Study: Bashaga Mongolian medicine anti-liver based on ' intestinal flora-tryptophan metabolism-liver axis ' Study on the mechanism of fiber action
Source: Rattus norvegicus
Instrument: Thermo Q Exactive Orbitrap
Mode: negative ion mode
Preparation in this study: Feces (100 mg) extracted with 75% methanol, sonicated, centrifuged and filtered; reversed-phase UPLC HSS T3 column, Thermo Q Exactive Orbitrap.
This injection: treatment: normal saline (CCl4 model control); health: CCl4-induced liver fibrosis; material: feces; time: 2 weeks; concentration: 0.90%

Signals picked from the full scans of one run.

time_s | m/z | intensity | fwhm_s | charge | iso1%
116 | 320.886 | 4.6e4 | 28 | - | -
116 | 231.894 | 4.2e4 | 47 | - | -
116 | 187.904 | 3.7e4 | 38 | - | -
116 | 268.812 | 3.2e4 | 19 | - | -
116 | 201.905 | 3.0e4 | 43 | - | -
116 | 183.876 | 2.9e4 | 40 | - | -
116 | 208.824 | 2.0e4 | 17 | - | -
118 | 350.109 | 2.3e5 | 23 | 1 | 11
118 | 217.854 | 7.2e4 | 47 | - | -
118 | 333.131 | 6.0e4 | 17 | - | -
118 | 196.926 | 5.5e4 | 32 | - | -
118 | 337.994 | 5.1e4 | 15 | - | -
118 | 106.942 | 5.0e4 | 40 | - | -
118 | 160.892 | 4.9e4 | 47 | - | -
118 | 355.975 | 4.8e4 | 9 | - | -
118 | 182.045 | 4.2e4 | 19 | - | -
118 | 156.894 | 4.0e4 | 45 | - | -
118 | 323.029 | 3.7e4 | 21 | - | -
118 | 151.006 | 3.5e4 | 11 | - | -
118 | 343.971 | 3.1e4 | 13 | - | -
118 | 711.218 | 3.0e4 | 17 | - | -
118 | 120.898 | 2.8e4 | 40 | - | -
118 | 401.130 | 2.5e4 | 17 | - | -
118 | 728.208 | 2.2e4 | 15 | - | -
121 | 158.045 | 1.4e5 | 11 | - | -
121 | 101.023 | 1.3e5 | 11 | - | -
121 | 238.976 | 8.7e4 | 11 | - | -
121 | 204.087 | 8.4e4 | 15 | - | -
121 | 244.939 | 7.1e4 | 11 | - | -
121 | 200.997 | 6.1e4 | 13 | - | -
121 | 459.135 | 5.8e4 | 13 | - | -
121 | 261.929 | 4.8e4 | 9 | - | -
121 | 250.998 | 4.7e4 | 15 | - | -
121 | 261.942 | 4.2e4 | 9 | - | -
121 | 273.109 | 4.1e4 | 11 | - | -
121 | 188.092 | 3.4e4 | 9 | - | -
121 | 228.967 | 2.8e4 | 15 | - | -
121 | 250.093 | 2.3e4 | 19 | - | -
123 | 245.078 | 4.3e5 | 15 | - | -
123 | 236.023 | 4.1e5 | 11 | - | -
123 | 139.050 | 3.6e5 | 11 | - | -
123 | 188.002 | 3.3e5 | 11 | - | -
123 | 150.041 | 2.6e5 | 6 | - | -
123 | 233.972 | 2.5e5 | 9 | - | -
123 | 187.108 | 1.9e5 | 11 | - | -
123 | 462.110 | 1.8e5 | 13 | - | -
123 | 184.072 | 1.8e5 | 11 | - | -
123 | 227.936 | 1.8e5 | 11 | - | -
123 | 499.040 | 1.7e5 | 11 | - | -
123 | 217.119 | 1.7e5 | 9 | - | -
123 | 140.082 | 1.4e5 | 11 | - | -
123 | 208.028 | 1.4e5 | 9 | - | -
123 | 187.072 | 1.4e5 | 9 | - | -
123 | 218.103 | 1.3e5 | 9 | - | -
123 | 163.060 | 1.3e5 | 11 | - | -
123 | 209.012 | 1.3e5 | 9 | - | -
123 | 206.996 | 1.3e5 | 6 | - | -
123 | 231.098 | 1.2e5 | 11 | - | -
123 | 243.000 | 1.1e5 | 9 | - | -
123 | 228.099 | 1.1e5 | 11 | - | -
123 | 341.109 | 1.1e5 | 13 | - | -
123 | 314.055 | 1.1e5 | 9 | - | -
123 | 197.042 | 1.1e5 | 9 | - | -
123 | 309.040 | 1.0e5 | 9 | - | -
123 | 224.023 | 9.0e4 | 9 | - | -
123 | 252.946 | 8.2e4 | 9 | - | -
123 | 242.078 | 8.2e4 | 13 | - | -
123 | 185.045 | 7.8e4 | 6 | - | -
123 | 603.178 | 7.6e4 | 9 | - | -
123 | 163.006 | 7.1e4 | 11 | - | -
123 | 473.151 | 6.9e4 | 13 | - | -
123 | 200.949 | 6.8e4 | 11 | - | -
123 | 250.039 | 6.7e4 | 11 | - | -
123 | 536.147 | 6.5e4 | 15 | - | -
123 | 519.157 | 6.2e4 | 13 | - | -
123 | 318.131 | 6.1e4 | 15 | - | -
123 | 176.056 | 6.0e4 | 13 | - | -
123 | 312.055 | 6.0e4 | 9 | - | -
123 | 665.215 | 5.9e4 | 15 | - | -
123 | 357.050 | 5.9e4 | 13 | - | -
123 | 174.076 | 5.7e4 | 9 | - | -
123 | 234.007 | 5.7e4 | 11 | - | -
123 | 175.060 | 5.5e4 | 19 | - | -
123 | 267.018 | 5.3e4 | 13 | - | -
123 | 289.141 | 4.9e4 | 11 | - | -
123 | 476.126 | 4.9e4 | 13 | - | -
123 | 281.088 | 4.9e4 | 9 | - | -
123 | 421.146 | 4.9e4 | 11 | - | -
123 | 413.130 | 4.8e4 | 13 | - | -
123 | 250.003 | 4.6e4 | 17 | - | -
123 | 163.024 | 4.5e4 | 9 | - | -
123 | 263.034 | 4.4e4 | 11 | - | -
123 | 294.120 | 4.4e4 | 13 | - | -
123 | 387.985 | 3.9e4 | 9 | - | -
123 | 244.130 | 3.9e4 | 11 | - | -
123 | 294.029 | 3.9e4 | 11 | - | -
123 | 303.120 | 3.4e4 | 13 | - | -
123 | 160.061 | 3.2e4 | 15 | - | -
123 | 125.023 | 2.9e4 | 11 | - | -
123 | 116.034 | 2.9e4 | 17 | - | -
123 | 189.076 | 2.8e4 | 13 | - | -
123 | 322.044 | 2.8e4 | 15 | - | -
123 | 223.082 | 2.7e4 | 15 | - | -
123 | 154.061 | 2.5e4 | 15 | - | -
123 | 280.013 | 2.5e4 | 23 | - | -
123 | 287.125 | 2.5e4 | 11 | - | -
123 | 681.208 | 2.5e4 | 11 | - | -
123 | 294.084 | 2.5e4 | 9 | - | -
123 | 321.029 | 2.4e4 | 11 | - | -
123 | 172.910 | 2.2e4 | 26 | - | -
123 | 325.114 | 2.2e4 | 13 | - | -
123 | 136.039 | 1.9e4 | 19 | - | -
125 | 171.946 | 4.0e5 | 11 | - | -
125 | 251.077 | 2.5e5 | 13 | - | -
125 | 231.931 | 2.3e5 | 49 | - | -
125 | 188.948 | 1.7e5 | 9 | - | -
125 | 153.030 | 1.4e5 | 9 | - | -
125 | 305.135 | 1.3e5 | 11 | - | -
125 | 218.982 | 1.2e5 | 9 | - | -
125 | 305.081 | 1.1e5 | 11 | - | -
125 | 385.038 | 1.0e5 | 9 | - | -
125 | 339.094 | 9.8e4 | 13 | - | -
125 | 233.947 | 9.3e4 | 9 | - | -
125 | 259.872 | 7.8e4 | 9 | - | -
125 | 144.958 | 7.7e4 | 9 | - | -
125 | 229.952 | 7.5e4 | 9 | - | -
125 | 346.056 | 6.8e4 | 9 | - | -
125 | 291.084 | 6.6e4 | 9 | - | -
125 | 220.072 | 6.0e4 | 9 | - | -
125 | 215.886 | 5.9e4 | 11 | - | -
125 | 178.920 | 5.5e4 | 9 | - | -
125 | 542.021 | 5.1e4 | 9 | - | -
125 | 172.954 | 5.0e4 | 15 | - | -
125 | 211.028 | 4.9e4 | 11 | - | -
125 | 149.045 | 4.8e4 | 11 | - | -
125 | 207.939 | 4.7e4 | 11 | - | -
125 | 352.125 | 4.6e4 | 9 | - | -
125 | 171.029 | 4.3e4 | 9 | - | -
125 | 288.875 | 4.2e4 | 9 | - | -
125 | 270.935 | 4.0e4 | 9 | - | -
125 | 349.162 | 3.8e4 | 11 | - | -
125 | 239.115 | 3.6e4 | 9 | - | -
125 | 157.011 | 3.6e4 | 9 | - | -
125 | 145.050 | 3.4e4 | 11 | - | -
125 | 266.034 | 3.4e4 | 13 | - | -
125 | 256.950 | 3.4e4 | 9 | - | -
125 | 116.924 | 3.0e4 | 19 | - | -
125 | 215.067 | 3.0e4 | 13 | - | -
125 | 261.146 | 2.9e4 | 13 | - | -
125 | 174.001 | 2.5e4 | 9 | - | -
125 | 324.039 | 2.4e4 | 11 | - | -
125 | 115.039 | 2.3e4 | 19 | - | -
125 | 418.120 | 1.9e4 | 13 | - | -
127 | 205.028 | 1.5e5 | 11 | - | -
127 | 213.889 | 1.1e5 | 11 | - | -
127 | 190.071 | 9.4e4 | 11 | - | -
127 | 296.089 | 5.1e4 | 13 | - | -
127 | 116.923 | 4.2e4 | 58 | - | -
127 | 223.937 | 4.1e4 | 11 | - | -
127 | 119.034 | 3.8e4 | 9 | - | -
127 | 240.908 | 3.8e4 | 9 | - | -
127 | 209.935 | 2.8e4 | 17 | - | -
129 | 275.125 | 2.9e5 | 13 | 1 | 10
129 | 280.104 | 1.9e5 | 9 | - | -
129 | 148.043 | 1.5e5 | 11 | - | -
129 | 187.941 | 1.1e5 | 106 | - | -
129 | 293.974 | 1.1e5 | 11 | - | -
129 | 273.966 | 1.0e5 | 9 | - | -
129 | 334.035 | 8.5e4 | 13 | - | -
129 | 281.126 | 6.3e4 | 13 | - | -
129 | 162.913 | 3.8e4 | 45 | - | -
129 | 154.868 | 3.0e4 | 32 | - | -
129 | 236.960 | 2.5e4 | 9 | - | -
129 | 179.910 | 2.2e4 | 34 | - | -
129 | 117.054 | 2.0e4 | 28 | - | -
131 | 272.089 | 3.7e5 | 13 | 1 | 13
131 | 221.950 | 3.1e5 | 9 | - | -
131 | 137.035 | 2.5e5 | 11 | - | -
131 | 143.045 | 1.7e5 | 11 | - | -
131 | 267.955 | 1.0e5 | 7 | - | -
131 | 228.062 | 9.1e4 | 22 | - | -
131 | 284.958 | 8.8e4 | 9 | - | -
131 | 206.012 | 7.9e4 | 13 | - | -
131 | 123.027 | 4.9e4 | 9 | - | -
131 | 257.856 | 4.7e4 | 47 | - | -
131 | 295.939 | 4.6e4 | 15 | - | -
131 | 176.034 | 4.1e4 | 47 | - | -
131 | 511.178 | 4.1e4 | 15 | - | -
131 | 301.948 | 3.3e4 | 9 | - | -
131 | 372.014 | 2.6e4 | 11 | - | -
131 | 220.873 | 2.5e4 | 9 | - | -
133 | 282.866 | 1.5e5 | 11 | - | -
133 | 284.863 | 1.3e5 | 9 | - | -
133 | 303.936 | 6.8e4 | 9 | - | -
133 | 292.895 | 6.0e4 | 9 | - | -
133 | 309.885 | 4.9e4 | 9 | - | -
133 | 286.860 | 4.8e4 | 9 | - | -
133 | 173.870 | 3.4e4 | 43 | - | -
133 | 295.831 | 3.1e4 | 11 | - | -
133 | 105.935 | 3.0e4 | 45 | - | -
133 | 311.883 | 2.8e4 | 9 | - | -
133 | 161.893 | 2.5e4 | 40 | - | -
136 | 251.846 | 4.8e5 | 11 | - | -
136 | 161.913 | 3.5e5 | 17 | - | -
136 | 207.836 | 2.9e5 | 9 | - | -
136 | 205.839 | 2.9e5 | 9 | - | -
136 | 252.916 | 2.0e5 | 17 | - | -
136 | 225.926 | 1.5e5 | 13 | - | -
136 | 215.868 | 1.4e5 | 9 | - | -
136 | 179.935 | 1.3e5 | 51 | - | -
136 | 102.947 | 1.3e5 | 53 | - | -
136 | 216.881 | 1.2e5 | 13 | - | -
136 | 146.922 | 1.1e5 | 62 | - | -
136 | 163.896 | 9.8e4 | 15 | - | -
136 | 218.876 | 9.0e4 | 13 | - | -
136 | 225.897 | 8.3e4 | 15 | - | -
136 | 278.841 | 8.0e4 | 11 | - | -
136 | 241.911 | 8.0e4 | 11 | - | -
136 | 129.935 | 7.4e4 | 60 | - | -
136 | 262.858 | 7.4e4 | 17 | - | -
136 | 119.906 | 6.0e4 | 13 | - | -
136 | 193.071 | 5.6e4 | 13 | - | -
136 | 309.856 | 4.9e4 | 13 | - | -
136 | 233.930 | 4.8e4 | 13 | - | -
136 | 148.918 | 4.6e4 | 47 | - | -
136 | 123.945 | 3.8e4 | 45 | - | -
136 | 189.850 | 3.7e4 | 45 | - | -
136 | 295.843 | 2.7e4 | 11 | - | -
136 | 146.024 | 2.7e4 | 11 | - | -
136 | 218.868 | 2.5e4 | 13 | - | -
138 | 144.922 | 2.6e5 | 106 | - | -
138 | 261.851 | 2.0e5 | 19 | - | -
138 | 224.921 | 1.9e5 | 19 | - | -
138 | 352.854 | 1.4e5 | 15 | - | -
138 | 145.930 | 1.4e5 | 49 | - | -
138 | 278.853 | 9.9e4 | 11 | - | -
138 | 242.887 | 9.3e4 | 11 | - | -
138 | 362.876 | 8.0e4 | 62 | - | -
138 | 182.919 | 6.6e4 | 11 | - | -
138 | 199.850 | 6.6e4 | 51 | - | -
138 | 243.992 | 6.2e4 | 9 | - | -
138 | 163.940 | 5.8e4 | 47 | - | -
138 | 305.018 | 4.9e4 | 9 | - | -
138 | 205.935 | 4.2e4 | 9 | - | -
138 | 369.844 | 3.5e4 | 11 | - | -
138 | 259.856 | 3.0e4 | 34 | - | -
138 | 158.892 | 2.5e4 | 43 | - | -
140 | 147.029 | 1.4e5 | 17 | - | -
142 | 358.162 | 3.7e5 | 13 | - | -
142 | 164.057 | 3.5e5 | 8 | - | -
142 | 561.167 | 2.9e5 | 8 | - | -
142 | 401.130 | 2.1e5 | 11 | - | -
142 | 236.023 | 2.0e5 | 11 | - | -
142 | 187.072 | 1.7e5 | 11 | - | -
142 | 229.119 | 1.6e5 | 13 | - | -
142 | 217.017 | 1.6e5 | 25 | - | -
142 | 473.151 | 1.5e5 | 11 | - | -
142 | 519.157 | 1.3e5 | 6 | - | -
142 | 723.219 | 1.3e5 | 11 | - | -
142 | 150.055 | 1.2e5 | 13 | - | -
142 | 635.204 | 1.2e5 | 6 | - | -
142 | 536.147 | 1.1e5 | 6 | - | -
142 | 268.050 | 1.1e5 | 10 | - | -
142 | 224.104 | 1.0e5 | 11 | - | -
142 | 545.172 | 9.5e4 | 11 | - | -
142 | 190.072 | 9.3e4 | 11 | - | -
142 | 735.220 | 9.0e4 | 8 | - | -
142 | 797.256 | 8.6e4 | 6 | - | -
142 | 129.018 | 8.0e4 | 36 | - | -
142 | 346.056 | 7.0e4 | 8 | - | -
142 | 132.899 | 6.1e4 | 53 | - | -
142 | 843.262 | 4.5e4 | 11 | - | -
144 | 200.056 | 4.8e5 | 15 | - | -
144 | 301.104 | 4.1e5 | 10 | - | -
144 | 279.018 | 3.5e5 | 12 | - | -
144 | 232.082 | 2.7e5 | 19 | - | -
144 | 244.082 | 2.7e5 | 12 | - | -
144 | 320.045 | 2.6e5 | 10 | - | -
144 | 171.910 | 2.5e5 | 34 | - | -
144 | 390.014 | 2.4e5 | 8 | - | -
144 | 216.051 | 2.3e5 | 10 | - | -
144 | 333.131 | 2.2e5 | 12 | - | -
144 | 237.007 | 2.1e5 | 10 | - | -
144 | 335.092 | 2.0e5 | 12 | - | -
144 | 271.130 | 2.0e5 | 10 | - | -
144 | 116.920 | 1.9e5 | 110 | - | -
144 | 168.066 | 1.8e5 | 8 | - | -
144 | 100.932 | 1.8e5 | 55 | - | -
144 | 813.251 | 1.6e5 | 8 | - | -
144 | 215.103 | 1.6e5 | 21 | - | -
144 | 179.001 | 1.5e5 | 13 | - | -
144 | 347.110 | 1.5e5 | 8 | - | -
144 | 201.051 | 1.3e5 | 8 | - | -
144 | 167.037 | 1.3e5 | 8 | - | -
144 | 557.045 | 1.3e5 | 8 | - | -
144 | 333.029 | 1.3e5 | 27 | - | -
144 | 225.044 | 1.2e5 | 12 | - | -
144 | 273.146 | 1.1e5 | 23 | - | -
144 | 307.060 | 1.0e5 | 10 | - | -
144 | 339.094 | 9.6e4 | 11 | - | -
144 | 328.152 | 9.5e4 | 19 | - | -
144 | 365.066 | 9.4e4 | 10 | - | -
144 | 242.114 | 9.1e4 | 15 | - | -
144 | 338.056 | 9.0e4 | 8 | - | -
144 | 267.018 | 8.4e4 | 15 | - | -
144 | 318.083 | 8.2e4 | 12 | - | -
144 | 341.109 | 8.1e4 | 10 | - | -
144 | 301.141 | 7.4e4 | 13 | - | -
144 | 220.082 | 7.3e4 | 8 | - | -
144 | 234.992 | 7.3e4 | 21 | - | -
144 | 259.094 | 7.0e4 | 17 | - | -
144 | 371.194 | 6.7e4 | 8 | - | -
144 | 331.151 | 6.0e4 | 29 | - | -
144 | 258.110 | 5.9e4 | 11 | - | -
144 | 317.099 | 5.2e4 | 10 | - | -
146 | 495.184 | 4.6e5 | 10 | - | -
146 | 154.050 | 4.6e5 | 8 | - | -
146 | 320.099 | 4.4e5 | 10 | - | -
146 | 265.119 | 4.3e5 | 8 | - | -
146 | 234.007 | 3.9e5 | 8 | - | -
146 | 289.141 | 3.3e5 | 8 | - | -
146 | 227.023 | 3.3e5 | 8 | - | -
146 | 277.039 | 3.0e5 | 13 | - | -
146 | 152.034 | 2.7e5 | 8 | - | -
146 | 313.141 | 2.6e5 | 8 | - | -
146 | 357.050 | 2.5e5 | 10 | - | -
146 | 260.078 | 2.4e5 | 15 | - | -
146 | 281.034 | 2.4e5 | 10 | - | -
146 | 180.066 | 2.4e5 | 13 | - | -
146 | 223.028 | 2.2e5 | 10 | - | -
146 | 287.982 | 2.2e5 | 13 | - | -
146 | 170.045 | 1.9e5 | 25 | - | -
146 | 120.044 | 1.9e5 | 10 | - | -
146 | 195.033 | 1.7e5 | 10 | - | -
146 | 253.039 | 1.7e5 | 17 | - | -
146 | 356.084 | 1.7e5 | 8 | - | -
146 | 282.085 | 1.7e5 | 12 | - | -
146 | 254.078 | 1.7e5 | 15 | - | -
146 | 249.007 | 1.6e5 | 13 | - | -
146 | 234.098 | 1.6e5 | 12 | - | -
146 | 228.099 | 1.6e5 | 12 | - | -
146 | 207.033 | 1.6e5 | 8 | - | -
146 | 240.088 | 1.6e5 | 8 | - | -
146 | 302.136 | 1.5e5 | 12 | - | -
146 | 265.039 | 1.5e5 | 21 | - | -
146 | 243.099 | 1.4e5 | 17 | - | -
146 | 132.922 | 1.4e5 | 15 | - | -
146 | 259.039 | 1.4e5 | 8 | - | -
146 | 287.125 | 1.4e5 | 15 | - | -
146 | 215.056 | 1.4e5 | 25 | - | -
146 | 294.029 | 1.3e5 | 15 | - | -
146 | 308.092 | 1.3e5 | 8 | - | -
146 | 243.135 | 1.3e5 | 13 | - | -
146 | 321.076 | 1.3e5 | 10 | - | -
146 | 246.062 | 1.2e5 | 12 | - | -
146 | 189.040 | 1.2e5 | 12 | - | -
146 | 531.158 | 1.2e5 | 8 | - | -
146 | 347.146 | 1.1e5 | 25 | - | -
146 | 308.045 | 1.1e5 | 17 | - | -
146 | 300.120 | 1.1e5 | 12 | - | -
146 | 177.076 | 1.0e5 | 10 | - | -
146 | 231.098 | 1.0e5 | 13 | - | -
146 | 245.078 | 9.7e4 | 10 | - | -
146 | 284.125 | 9.3e4 | 13 | - | -
146 | 130.050 | 9.0e4 | 19 | - | -
146 | 373.089 | 8.7e4 | 8 | - | -
146 | 222.991 | 8.3e4 | 13 | - | -
146 | 270.110 | 8.3e4 | 12 | - | -
146 | 330.131 | 7.9e4 | 10 | - | -
146 | 154.061 | 7.6e4 | 38 | - | -
146 | 199.072 | 7.5e4 | 17 | - | -
146 | 276.073 | 7.1e4 | 12 | - | -
146 | 345.040 | 7.0e4 | 8 | - | -
146 | 231.051 | 7.0e4 | 15 | - | -
146 | 373.173 | 6.9e4 | 17 | - | -
146 | 248.078 | 6.8e4 | 10 | - | -
146 | 241.119 | 6.4e4 | 17 | - | -
146 | 261.062 | 6.4e4 | 21 | - | -
146 | 280.050 | 6.1e4 | 10 | - | -
146 | 221.066 | 6.0e4 | 8 | - | -
146 | 256.094 | 5.7e4 | 15 | - | -
146 | 280.094 | 5.6e4 | 15 | - | -
146 | 214.035 | 5.4e4 | 15 | - | -
146 | 140.034 | 4.9e4 | 27 | - | -
148 | 839.230 | 4.4e5 | 8 | 1 | 34
148 | 307.050 | 3.8e5 | 10 | - | -
148 | 251.023 | 2.7e5 | 13 | - | -
148 | 238.119 | 2.6e5 | 8 | - | -
148 | 601.162 | 2.5e5 | 8 | - | -
148 | 204.087 | 2.3e5 | 10 | - | -
148 | 340.151 | 2.3e5 | 8 | - | -
148 | 248.023 | 2.3e5 | 13 | - | -
148 | 529.141 | 2.3e5 | 10 | - | -
148 | 677.178 | 2.2e5 | 10 | - | -
148 | 278.034 | 2.1e5 | 21 | - | -
148 | 266.089 | 1.9e5 | 10 | - | -
148 | 305.081 | 1.8e5 | 12 | - | -
148 | 272.078 | 1.8e5 | 15 | - | -
148 | 250.039 | 1.8e5 | 17 | - | -
148 | 217.119 | 1.7e5 | 21 | - | -
